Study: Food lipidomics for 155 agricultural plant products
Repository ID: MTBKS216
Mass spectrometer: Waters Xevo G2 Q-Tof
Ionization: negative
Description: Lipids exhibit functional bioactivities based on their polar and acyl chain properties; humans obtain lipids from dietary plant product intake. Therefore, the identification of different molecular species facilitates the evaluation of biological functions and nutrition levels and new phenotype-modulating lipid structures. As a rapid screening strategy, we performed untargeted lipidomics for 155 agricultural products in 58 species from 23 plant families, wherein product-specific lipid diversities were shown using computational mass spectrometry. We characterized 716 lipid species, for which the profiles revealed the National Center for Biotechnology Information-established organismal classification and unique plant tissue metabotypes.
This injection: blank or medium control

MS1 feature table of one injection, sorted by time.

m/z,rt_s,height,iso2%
205.935,824,2.6e2,-
130.968,824,1.3e2,-
234.765,825,3.6e2,-
138.859,825,1.2e2,-
162.839,825,3.2e2,-
184.918,825,3.2e2,-
341.053,825,1.3e2,-
187.860,825,3.4e2,-
280.820,825,1.7e2,-
274.744,825,1.7e2,-
232.766,826,4.8e2,-
144.883,826,3.4e2,-
251.994,826,1.9e2,-
182.836,826,1.7e2,-
252.999,826,3.8e2,-
224.896,826,2.5e2,-
230.974,826,2.2e2,-
141.868,826,2.1e2,-
143.867,827,2.1e2,-
134.037,827,2.0e2,-
178.980,827,2.5e2,-
168.890,827,2.1e2,-
123.903,827,1.8e2,-
205.928,827,1.2e2,-
256.950,827,1.2e2,-
260.930,827,1.7e2,-
182.949,827,1.7e2,-
168.907,828,3.2e2,-
206.973,828,2.5e2,-
276.736,828,3.9e2,-
225.797,828,1.9e2,-
205.938,829,4.4e2,-
278.740,829,3.1e2,-
142.882,829,2.1e2,-
189.856,829,1.9e2,-
320.714,830,2.8e2,-
102.948,830,3.5e2,-
206.970,830,3.5e2,-
178.976,830,2.6e2,-
219.846,830,2.5e2,-
210.897,830,2.4e2,-
187.857,831,3.3e2,-
134.986,831,2.6e2,-
221.836,831,1.7e2,-
203.937,831,4.8e2,-
141.866,831,3.6e2,-
136.862,831,3.4e2,-
228.972,831,2.6e2,-
278.740,832,3.8e2,-
280.819,832,3.5e2,-
203.940,832,2.6e2,-
341.046,832,3.9e2,-
184.914,832,1.7e2,-
106.040,832,2.9e2,-
320.715,832,2.4e2,-
252.996,832,1.2e2,-
136.865,832,4.4e2,-
221.801,832,2.1e2,-
256.952,833,3.9e2,-
123.900,833,1.3e2,-
160.844,833,3.2e2,-
230.767,833,2.9e2,-
102.946,833,1.8e2,-
251.995,833,1.2e2,-
189.859,833,3.8e2,-
162.839,834,4.2e2,-
228.976,834,3.0e2,-
234.763,834,2.7e2,-
206.975,834,1.7e2,-
124.052,835,2.6e2,-
142.884,835,2.0e2,-
223.797,835,1.3e2,-
106.040,835,1.8e2,-
252.996,835,1.8e2,-
299.001,835,2.6e2,-
205.936,835,2.1e2,-
251.998,835,2.0e2,-
123.896,835,1.2e2,-
134.986,836,1.4e2,-
324.716,836,2.3e2,-
295.042,836,1.6e2,-
230.769,836,3.2e2,-
143.864,836,1.2e2,-
106.037,836,2.8e2,-
174.955,837,4.4e2,-
102.950,837,2.5e2,-
182.955,837,1.9e2,-
236.762,837,1.7e2,-
136.861,837,4.2e2,-
184.958,837,3.0e2,-
274.743,838,2.1e2,-
320.716,838,3.7e2,-
144.881,838,2.7e2,-
189.855,838,3.4e2,-
206.969,838,2.2e2,-
162.842,838,1.7e2,-
232.763,839,5.0e2,-
187.857,839,4.4e2,-
102.947,839,3.1e2,-
205.939,839,2.4e2,-
210.899,839,2.1e2,-
178.972,839,1.9e2,-
278.734,839,2.9e2,-
203.936,839,2.8e2,-
170.870,839,1.7e2,-
230.771,840,3.5e2,-
324.715,840,2.9e2,-
182.951,840,1.9e2,-
146.936,841,2.3e2,-
106.042,841,1.9e2,-
214.881,841,2.7e2,-
168.903,841,4.4e2,-
194.899,841,4.0e2,-
184.919,841,3.3e2,-
194.073,841,1.7e2,-
189.858,841,4.5e2,-
341.045,841,2.5e2,-
256.953,841,2.2e2,-
167.878,842,1.3e2,-
162.838,842,3.7e2,-
234.765,842,2.7e2,-
171.955,842,1.4e2,-
136.864,842,2.8e2,-
256.959,842,1.8e2,-
178.978,843,3.8e2,-
276.739,843,3.2e2,-
225.791,843,3.0e2,-
210.951,844,4.9e2,-
123.902,844,1.9e2,-
136.859,845,4.2e2,-
144.881,845,3.6e2,-
274.738,845,2.1e2,-
123.053,845,1.3e2,-
219.847,845,4.3e2,-
102.948,845,2.0e2,-
164.839,845,1.3e2,-
142.881,845,2.9e2,-
187.862,846,4.4e2,-
278.740,846,4.3e2,-
174.956,846,2.8e2,-
146.940,846,2.3e2,-
214.882,846,2.3e2,-
341.052,846,2.2e2,-
106.038,846,2.0e2,-
322.713,846,3.9e2,-
276.739,847,2.5e2,-
205.935,847,4.3e2,-
232.759,847,4.5e2,-
144.882,847,3.5e2,-
210.895,848,4.6e2,-
230.763,848,1.8e2,-
136.863,848,2.6e2,-
203.940,848,2.0e2,-
160.842,848,4.5e2,-
106.040,848,4.6e2,-
189.858,848,3.3e2,-
168.906,849,3.9e2,-
320.713,849,3.5e2,-
124.051,849,1.3e2,-
146.936,849,2.7e2,-
295.046,849,2.0e2,-
137.009,849,3.9e2,-
228.981,849,3.7e2,-
223.801,849,1.6e2,-
230.955,849,1.2e2,-
234.762,850,4.5e2,-
187.865,850,2.2e2,-
260.930,850,2.7e2,-
256.958,850,2.8e2,-
219.846,851,3.7e2,-
320.714,851,3.5e2,-
278.736,851,2.7e2,-
142.878,851,2.6e2,-
141.867,851,3.1e2,-
162.843,851,2.5e2,-
298.995,851,2.1e2,-
234.767,852,2.9e2,-
203.940,852,2.2e2,-
123.903,852,2.2e2,-
230.975,852,1.8e2,-
341.050,852,2.8e2,-
125.901,852,1.6e2,-
256.952,853,2.6e2,-
142.881,853,1.7e2,-
178.980,853,3.9e2,-
299.005,853,1.5e2,-
320.718,854,4.3e2,-
230.766,854,2.4e2,-
189.861,854,3.5e2,-
214.962,854,1.9e2,-
162.839,854,4.1e2,-
184.920,854,2.3e2,-
234.760,855,1.9e2,-
123.055,855,1.7e2,-
280.735,855,1.4e2,-
141.866,855,2.4e2,-
168.889,855,2.5e2,-
137.006,855,1.7e2,-
174.958,855,2.7e2,-
182.957,855,2.1e2,-
